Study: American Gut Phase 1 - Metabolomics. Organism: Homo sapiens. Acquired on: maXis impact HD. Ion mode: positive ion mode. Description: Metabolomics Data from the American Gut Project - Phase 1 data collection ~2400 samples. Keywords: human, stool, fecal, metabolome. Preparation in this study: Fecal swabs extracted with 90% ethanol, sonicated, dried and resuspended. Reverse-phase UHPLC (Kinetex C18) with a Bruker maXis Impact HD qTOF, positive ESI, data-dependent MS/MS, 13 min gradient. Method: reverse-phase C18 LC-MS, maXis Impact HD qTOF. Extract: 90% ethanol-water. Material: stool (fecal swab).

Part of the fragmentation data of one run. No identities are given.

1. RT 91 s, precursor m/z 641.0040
231.916 180
294.934 311
330.270 180
348.742 205
357.225 213
373.051 229
378.712 205
435.185 188
467.885 213
499.973 164
502.081 172
517.998 180
591.806 205
602.024 999
603.742 164
623.339 221
623.609 229
637.966 188

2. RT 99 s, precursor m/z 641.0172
237.049 785
241.942 927
254.922 820
364.846 856
376.996 749
392.973 892
436.947 642
445.037 820
455.863 999
457.996 749
542.774 785
550.420 820
596.171 856
602.014 606
618.060 714

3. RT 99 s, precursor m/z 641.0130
168.002 198
212.912 243
393.168 243
395.987 189
415.258 171
418.981 162
426.950 279
455.986 315
458.775 162
469.493 162
499.993 171
510.083 171
522.987 180
524.923 225
555.150 180
582.007 423
602.030 513
641.006 999

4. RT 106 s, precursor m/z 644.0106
206.969 37
266.989 36
267.947 29
298.846 36
397.967 26
455.996 33
520.834 67
522.068 39
527.825 34
540.003 26
583.366 34
591.431 29
602.011 56
607.050 41
608.995 26
619.959 26
641.010 158
644.014 999

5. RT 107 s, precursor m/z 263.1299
85.062 54
134.942 40
177.057 61
216.952 87
226.901 94
239.021 87
244.245 68
257.042 90
261.129 999

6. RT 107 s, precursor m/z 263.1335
86.096 140
185.047 75
205.052 64
209.032 61
215.078 64
261.128 999
263.133 466

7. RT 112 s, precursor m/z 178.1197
111.079 47
119.046 195
136.927 82
149.012 57
150.010 87
154.943 70
155.974 50
178.123 999

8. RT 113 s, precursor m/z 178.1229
88.014 164
91.049 54
116.978 83
119.048 286
128.951 104
131.002 182
149.008 101
156.189 51
158.967 81
167.036 101
178.125 999

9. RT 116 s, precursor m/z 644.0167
97.067 73
265.980 58
303.095 69
303.853 65
332.943 73
371.974 99
404.062 56
437.154 60
471.054 54
554.946 56
582.860 60
595.028 58
602.021 174
619.776 73
641.000 291
641.495 54
642.259 54
644.011 999

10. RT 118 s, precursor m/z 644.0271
192.915 189
232.074 207
243.940 288
254.109 189
282.073 225
318.886 225
340.054 297
367.068 261
382.780 333
543.927 351
557.247 225
593.604 225
593.962 198
602.020 441
605.180 216
617.928 333
641.006 999
642.275 234

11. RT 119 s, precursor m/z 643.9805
205.924 217
317.038 287
327.011 226
356.895 226
369.190 278
415.816 208
441.288 217
498.028 200
503.083 261
549.438 217
562.004 339
582.009 417
600.755 287
602.018 530
614.539 226
641.000 999
641.241 278
641.514 365

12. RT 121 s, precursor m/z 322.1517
136.072 94
145.013 101
147.097 84
150.100 64
166.091 88
183.117 132
189.123 91
198.856 91
203.057 61
232.938 94
262.152 94
281.792 88
303.078 54
303.139 999
305.149 81
314.124 94
319.261 94
322.152 348

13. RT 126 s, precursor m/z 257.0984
133.083 136
171.905 46
212.909 49
215.108 59
239.147 59
257.098 999

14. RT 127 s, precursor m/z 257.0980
85.101 72
126.093 107
149.009 128
180.096 81
186.956 63
193.059 140
238.109 57
242.131 110
257.098 999

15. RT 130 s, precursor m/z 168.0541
84.959 182
102.970 43
110.976 35
113.032 76
116.965 74
119.021 43
126.045 155
141.124 43
143.997 116
148.056 63
155.051 78
155.975 41
163.999 39
168.054 999

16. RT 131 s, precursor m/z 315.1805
87.046 51
89.059 170
103.036 271
131.069 112
133.086 122
147.063 61
165.112 63
177.109 130
178.116 75
209.104 53
251.149 149
269.157 87
297.154 999
298.157 60

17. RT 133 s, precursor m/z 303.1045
130.965 891
158.132 567
158.933 432
213.046 999
223.050 675
223.944 486
227.176 999
249.153 891
255.140 513
267.076 648
275.008 891
284.175 567
294.916 648
301.081 648

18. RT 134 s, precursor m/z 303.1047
86.096 280
125.096 149
191.114 318
195.140 215
201.124 196
216.944 280
223.159 196
239.803 364
244.170 224
244.993 224
294.072 476
301.139 318
303.102 999

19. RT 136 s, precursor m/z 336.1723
133.057 314
143.115 209
168.028 190
171.057 171
197.998 266
201.067 409
229.955 247
234.126 999
236.786 171
269.985 171
270.037 419
275.094 162
288.129 200
303.140 980
307.124 228
329.172 228
334.128 190
334.274 266

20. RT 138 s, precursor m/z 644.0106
121.063 59
182.078 62
231.102 121
240.133 72
251.001 64
284.972 59
286.108 64
303.057 67
308.829 59
339.025 64
465.033 85
557.061 62
596.732 64
602.020 218
623.059 59
641.017 200
641.394 59
644.012 999

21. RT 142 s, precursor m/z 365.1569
305.155 100
363.162 999
365.158 154

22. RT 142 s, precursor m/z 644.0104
121.031 103
185.128 93
207.911 96
229.151 112
259.031 106
310.979 106
311.946 119
336.947 99
381.172 99
421.005 96
518.008 132
542.005 96
602.023 119
603.042 93
606.121 93
637.957 146
641.005 294
644.010 999

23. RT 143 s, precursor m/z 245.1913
86.095 999
132.098 157
199.155 48
199.180 76
216.121 62

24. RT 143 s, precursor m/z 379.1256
103.052 55
145.015 82
154.085 40
155.041 45
255.100 48
265.095 56
279.140 58
287.106 45
292.110 61
319.137 124
321.120 84
336.007 40
367.002 51
372.182 55
377.144 999
379.129 612

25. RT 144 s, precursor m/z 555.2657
163.057 49
164.152 52
175.088 47
200.134 47
257.094 49
328.210 52
332.866 45
349.089 54
355.034 50
365.220 49
377.231 47
391.434 55
393.206 163
410.451 54
430.251 59
461.094 47
553.188 186
555.263 999

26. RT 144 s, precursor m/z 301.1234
84.078 75
85.066 80
89.059 164
139.006 49
155.085 63
157.129 69
171.111 66
245.866 66
255.098 66
290.907 57
301.123 999

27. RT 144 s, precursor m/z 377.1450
141.106 72
149.008 85
167.021 128
175.083 67
196.016 99
199.116 80
244.855 72
261.130 69
266.030 104
319.134 329
326.008 67
332.133 67
339.153 69
353.192 85
359.159 64
367.273 80
375.137 64
377.141 999

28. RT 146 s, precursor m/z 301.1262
129.102 42
135.115 42
138.126 48
143.118 102
157.132 48
165.021 62
171.100 91
187.972 53
202.988 51
204.142 42
205.035 66
248.171 51
258.245 62
284.169 48
288.089 51
292.131 46
299.159 46
301.123 999

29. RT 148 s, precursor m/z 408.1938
120.081 143
122.007 90
134.017 124
140.076 150
172.877 94
195.949 94
221.147 124
233.164 86
243.127 86
246.130 94
275.086 94
293.020 135
314.063 90
319.134 101
351.117 94
375.099 139
403.004 86
408.190 999

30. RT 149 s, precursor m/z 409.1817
407.188 999
409.184 736

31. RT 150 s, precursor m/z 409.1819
349.183 106
407.189 999
409.182 320

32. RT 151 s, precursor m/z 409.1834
349.183 116
407.188 999
409.186 111

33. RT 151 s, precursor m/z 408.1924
120.085 27
231.077 27
349.183 567
350.183 61
408.192 999

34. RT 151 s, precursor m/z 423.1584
126.092 66
129.102 46
178.976 66
189.046 57
251.079 207
263.097 51
289.084 74
305.157 76
308.663 55
322.163 48
331.219 67
363.168 142
365.143 50
377.131 64
401.945 53
402.043 51
421.168 999
423.163 500

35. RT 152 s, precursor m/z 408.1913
136.974 43
142.099 44
147.050 65
188.073 62
214.914 39
218.080 65
220.091 44
256.932 39
275.152 69
305.155 62
349.182 464
350.182 79
351.188 60
382.256 41
388.112 41
400.703 71
406.355 44
408.191 999

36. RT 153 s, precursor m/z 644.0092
200.098 107
210.915 84
213.108 84
244.923 81
245.142 94
257.092 84
277.089 78
308.091 78
368.819 91
414.196 87
433.207 103
457.104 84
523.305 81
545.221 107
622.038 100
637.901 78
641.011 110
644.015 999

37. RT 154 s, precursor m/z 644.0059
87.056 102
200.058 102
280.071 93
316.178 76
371.224 76
375.153 76
471.119 99
505.062 123
508.264 82
567.253 96
568.957 88
594.017 123
602.020 184
603.043 105
641.008 172
641.246 152
641.505 131
644.010 999

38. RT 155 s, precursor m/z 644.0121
149.049 124
184.077 113
189.069 113
201.107 156
233.062 124
337.961 142
340.001 113
379.233 98
411.169 109
481.265 323
482.263 189
531.926 120
580.958 109
604.027 142
622.044 113
640.994 124
641.322 116
644.017 999

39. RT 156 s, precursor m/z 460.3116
98.018 114
129.066 90
133.083 727
177.109 110
210.119 90
216.048 90
218.948 90
229.117 90
256.162 124
259.013 93
279.147 117
344.008 100
415.253 551
416.256 134
425.188 90
439.210 90
444.660 96
460.311 999

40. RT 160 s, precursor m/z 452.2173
177.160 52
188.833 68
246.130 56
302.128 61
352.013 59
389.097 59
391.187 70
392.937 72
393.208 809
394.209 196
411.069 65
417.034 68
421.412 59
432.075 61
436.224 72
448.844 77
450.223 54
452.221 999

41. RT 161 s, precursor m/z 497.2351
495.241 999
497.234 704

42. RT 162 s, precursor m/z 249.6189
97.991 148
126.042 393
139.048 286
149.043 235
152.053 148
157.016 153
161.063 209
181.037 250
183.079 423
196.078 173
205.089 999
207.054 199
210.046 184
215.053 143
227.102 622
229.107 189
233.065 204
237.100 143

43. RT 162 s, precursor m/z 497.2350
437.234 42
495.240 999
497.235 654

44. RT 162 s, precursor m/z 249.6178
120.078 77
125.987 80
135.052 116
151.086 73
153.050 82
161.060 223
163.028 152
171.108 73
174.073 218
183.078 109
189.047 225
196.089 131
205.090 569
207.055 283
227.105 999
233.065 210
234.078 102
236.966 90

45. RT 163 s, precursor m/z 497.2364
437.234 90
495.241 999
497.238 198

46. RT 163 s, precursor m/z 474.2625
89.059 427
133.085 410
177.112 210
221.135 61
459.280 999
460.282 138

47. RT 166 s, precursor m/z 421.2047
118.041 23
130.103 26
132.966 23
167.076 26
213.185 25
217.838 24
219.011 25
272.916 26
279.148 24
291.014 23
361.177 23
385.158 27
392.188 24
395.972 28
404.227 25
411.751 28
413.205 26
421.208 999

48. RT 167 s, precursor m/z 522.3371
89.059 504
133.085 474
177.111 189
221.138 73
309.191 41
503.305 999
504.308 238
505.311 43
520.333 900
522.338 59

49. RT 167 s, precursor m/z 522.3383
89.059 505
133.085 491
177.111 224
221.137 70
265.164 49
503.306 999
504.310 238
505.310 60
520.333 895
522.337 50

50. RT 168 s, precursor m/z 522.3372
89.059 495
133.085 493
177.111 250
221.137 64
503.305 999
504.308 195
505.309 59
520.332 902

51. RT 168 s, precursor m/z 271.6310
140.054 140
145.016 241
152.057 107
161.067 205
163.026 179
174.070 107
183.080 182
189.042 205
196.087 436
207.051 423
218.095 107
219.077 111
227.106 286
233.070 501
240.113 221
249.115 999
250.121 303
251.081 625

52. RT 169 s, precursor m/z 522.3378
89.060 462
133.085 471
177.111 231
221.138 51
503.306 999
504.310 214
520.332 959

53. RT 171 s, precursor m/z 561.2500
89.055 151
113.057 86
133.086 80
159.001 95
175.091 95
179.114 77
203.083 101
285.075 86
295.088 86
299.120 89
307.111 117
363.413 132
446.190 120
503.290 83
527.024 166
528.282 95
547.330 92
561.251 999

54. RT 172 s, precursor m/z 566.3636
87.044 42
89.059 418
133.085 427
177.112 187
221.138 45
547.333 659
548.335 193
549.338 54
564.359 999
566.363 67

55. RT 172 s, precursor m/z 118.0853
106.499 69
115.052 93
118.086 999

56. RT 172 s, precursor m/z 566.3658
89.059 277
133.085 283
177.111 125
221.139 41
547.332 616
548.335 181
564.359 999
566.366 52

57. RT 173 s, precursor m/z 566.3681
89.059 458
133.085 368
177.111 152
547.333 624
548.339 186
564.359 999
566.369 56

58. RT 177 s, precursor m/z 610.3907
89.060 207
133.085 257
177.112 105
591.359 434
592.363 143
608.385 999
610.393 71

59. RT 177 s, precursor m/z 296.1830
80.054 221
89.059 999
102.070 202
111.036 62
117.073 87
124.078 187
133.086 906
146.096 218
155.101 180
175.092 90
177.110 395
181.048 75
201.066 103
221.120 109
229.036 96
233.090 134
250.937 75
265.160 87

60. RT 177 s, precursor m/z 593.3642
87.043 48
89.059 635
133.085 784
134.088 51
177.111 428
178.114 73
221.137 158
265.164 105
309.189 56
353.215 69
371.223 41
547.328 45
591.358 999
593.369 74

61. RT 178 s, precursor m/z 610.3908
89.059 223
133.085 234
177.111 115
591.357 444
592.361 131
608.385 999
610.395 66

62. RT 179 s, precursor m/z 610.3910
87.043 45
89.059 283
133.085 413
177.110 133
591.358 467
592.365 115
608.387 999
610.391 71

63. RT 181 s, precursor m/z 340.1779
88.972 13
89.060 62
90.063 33
111.042 17
131.025 13
136.073 12
177.113 24
200.067 15
233.083 13
254.896 14
264.122 13
277.137 14
284.074 17
312.977 16
330.191 25
338.000 16
338.178 15
340.178 999

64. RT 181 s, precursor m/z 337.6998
89.059 999
133.084 775
134.089 454
144.059 500
163.026 373
166.091 781
177.111 545
188.105 729
218.092 408
221.137 373
251.075 390
262.126 414
277.090 402
293.147 494
315.659 557
321.123 385
329.190 540
329.701 534

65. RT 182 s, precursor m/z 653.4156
87.045 53
89.059 685
131.072 53
133.085 670
134.088 58
175.095 49
177.112 237
221.140 75
309.188 53
353.219 45
397.242 55
635.385 999
636.389 268
637.391 91
653.415 988

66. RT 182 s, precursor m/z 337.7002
89.060 824
131.068 179
133.085 482
144.076 999
145.015 187
166.086 398
188.105 207
189.045 450
189.115 287
196.098 231
218.100 247
221.139 430
233.072 235
251.081 191
277.095 175
315.153 386
321.125 299
329.195 235

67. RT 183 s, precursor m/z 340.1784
89.059 75
133.085 37
166.086 45
171.135 25
188.099 37
205.880 26
255.139 20
272.091 21
286.009 19
296.104 19
302.771 22
320.174 19
321.209 20
323.187 28
337.674 25
338.171 44
338.676 20
340.177 999

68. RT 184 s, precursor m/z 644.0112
89.061 95
133.084 98
185.100 108
228.982 108
325.114 102
354.134 108
525.826 98
569.497 91
581.164 95
583.234 98
602.026 119
603.037 278
614.455 119
640.396 95
641.000 213
641.062 95
641.302 152
644.012 999

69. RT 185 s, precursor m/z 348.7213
80.054 84
89.060 999
90.062 98
102.072 182
133.081 407
155.099 260
177.115 632
188.073 81
199.128 101
221.098 98
221.136 176
232.131 165
243.151 312
269.124 84
285.873 144
297.974 78
340.204 182
347.172 381

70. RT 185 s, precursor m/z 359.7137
89.059 950
133.085 844
144.073 233
163.027 113
166.090 999
177.110 413
188.103 573
196.085 95
199.125 100
207.052 133
210.115 467
221.135 177
232.129 316
243.129 98
298.175 100
337.170 116
351.200 493
351.706 198

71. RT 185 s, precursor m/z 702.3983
644.012 17
699.448 16
702.398 999

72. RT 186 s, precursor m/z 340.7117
80.054 163
87.045 117
89.059 856
102.069 124
120.077 74
124.079 146
126.959 61
133.085 999
140.108 63
142.090 63
146.095 61
155.099 237
164.104 126
168.104 59
177.110 350
199.124 221
209.132 72
219.121 59

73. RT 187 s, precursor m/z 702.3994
133.020 34
187.086 32
252.934 35
376.990 38
390.823 34
444.175 37
450.174 32
468.987 37
484.559 38
493.262 38
539.999 45
587.480 32
594.627 31
606.130 32
639.847 35
676.323 41
700.439 32
702.400 999

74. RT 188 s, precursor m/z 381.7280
89.058 999
133.087 454
166.089 236
167.086 164
177.102 193
177.124 174
188.101 372
210.117 294
232.130 521
243.152 164
251.079 198
254.141 294
259.031 169
283.174 174
345.174 169
352.190 169
362.726 232
373.707 314
